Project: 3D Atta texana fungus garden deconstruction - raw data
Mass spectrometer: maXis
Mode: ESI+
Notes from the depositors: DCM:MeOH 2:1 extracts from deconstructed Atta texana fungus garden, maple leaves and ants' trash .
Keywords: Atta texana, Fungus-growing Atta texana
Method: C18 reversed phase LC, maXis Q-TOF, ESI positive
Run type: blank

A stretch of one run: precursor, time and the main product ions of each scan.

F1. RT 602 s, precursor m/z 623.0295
TOP (over 50%): 540.0029 623.0321 | HIGH (15 to 50%): 393.9699 413.9789 415.9769 455.9897 475.9919 477.9899 558.0170 | MID (4 to 15%): 203.9595 208.9606 225.9740 247.9314 266.9278 267.9379 269.9385 274.9285 289.9465 291.9366 331.9512 349.9676 353.9620 371.9666 411.9795 416.9612 457.9754 460.0086 541.0140

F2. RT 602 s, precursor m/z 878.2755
TOP (over 50%): 167.0531 239.0923 594.2739 595.2805 596.2819 874.5844 | HIGH (15 to 50%): 149.0414 221.0852 240.0915 241.0906 299.0588 355.0660 359.0371 415.0342 419.0012 475.0053 478.9602 479.9673 534.2545 535.2583 536.2664 549.0128 593.2659 637.0884 638.0902 873.5901 875.5746 | MID (4 to 15%): 639.0860

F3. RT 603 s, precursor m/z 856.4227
TOP (over 50%): 239.0928 372.8825 414.9274 | HIGH (15 to 50%): 221.0801 240.0926 241.0896 299.0563 359.0286 390.8911 391.8858 392.9050 396.9192 397.9174 415.9259 416.9299 417.0359 418.0363 438.9620 456.9739 476.9916 478.9509 481.0134 552.0178 640.0816 | MID (4 to 15%): 300.0546 355.0651 357.0729 374.8838

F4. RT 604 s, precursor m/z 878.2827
TOP (over 50%): 167.0517 239.0915 | HIGH (15 to 50%): 149.0409 221.0812 225.0389 240.0936 299.0585 359.0258 415.0411 460.9496 475.0071 478.9700 479.9718 535.2606 549.0244 550.0247 594.2826 595.2827 637.0923 874.5839 | MID (4 to 15%): 300.0627 355.0648 417.0342 593.2784 594.9359 596.2742 638.0887 725.1865

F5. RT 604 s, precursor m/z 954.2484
TOP (over 50%): 167.0527 239.0942 | HIGH (15 to 50%): 240.0904 299.0590 300.0631 355.0656 359.0275 478.9661 534.9674 549.0157 594.9458 595.9290 596.9352 608.9872 609.9922 683.0093 684.0070 685.0057 772.0927 | MID (4 to 15%): 149.0401 226.0387 296.1024 476.0005 535.9578 610.9843 668.9619 686.9989 771.0800

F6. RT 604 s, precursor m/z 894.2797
TOP (over 50%): 539.2412 | HIGH (15 to 50%): 167.0512 239.0932 540.2439 615.2546 | MID (4 to 15%): 147.0624 149.0420 225.0427 237.0800 240.0929 285.0501 286.0128 299.0551 300.0564 355.0651 415.0375 418.9982 460.9485 478.9798 480.9623 493.0176 534.9680 535.9672 538.2312 553.9939 614.2501 616.2508 623.0377

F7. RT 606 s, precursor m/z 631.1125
TOP (over 50%): 631.1124 | MID (4 to 15%): 149.0945 189.0857 213.1687 267.2056 405.3507 629.5494 | LOW (up to 4%): 208.1276 313.1210 349.2932 451.3098

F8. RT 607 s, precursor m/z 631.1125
TOP (over 50%): 631.1140 | MID (4 to 15%): 232.0659 243.2021 629.4234

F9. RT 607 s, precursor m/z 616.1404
TOP (over 50%): 357.0666 358.0665 616.1389 | HIGH (15 to 50%): 167.0528 169.0513 239.0921 240.0943 241.0911 285.0074 286.0074 287.0074 288.0059 299.0601 300.0600 301.0574 302.0574 355.0672 356.0698 359.0642 420.9904 421.9914 | MID (4 to 15%): 168.0532 242.0929 303.0573 305.0175 418.0327 419.9937 422.9894

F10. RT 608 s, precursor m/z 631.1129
TOP (over 50%): 631.1119 | MID (4 to 15%): 95.0856 167.1406 170.1160 189.1348 249.1063 253.1935 277.2678 299.0670 405.3339 629.5148

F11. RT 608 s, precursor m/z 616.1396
TOP (over 50%): 239.0920 241.0896 301.0574 356.0689 357.0666 358.0659 616.1399 | HIGH (15 to 50%): 167.0530 169.0513 240.0933 285.0081 286.0081 287.0054 288.0069 299.0601 300.0608 302.0570 305.0144 355.0687 359.0642 420.9917 421.9900 | MID (4 to 15%): 168.0540 242.0898 289.0025 303.0566 346.9771 422.9871

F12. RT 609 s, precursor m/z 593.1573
TOP (over 50%): 167.0535 239.0931 285.0076 299.0588 355.0685 | HIGH (15 to 50%): 168.0525 225.0380 240.0947 266.9984 281.0484 286.0041 287.0086 300.0612 303.0203 356.0666 357.0646 418.9923 419.9947 | MID (4 to 15%): 149.0423 221.0845 268.9778 283.0309 310.3057 344.9766 345.9792 373.0822 400.9897 420.9917
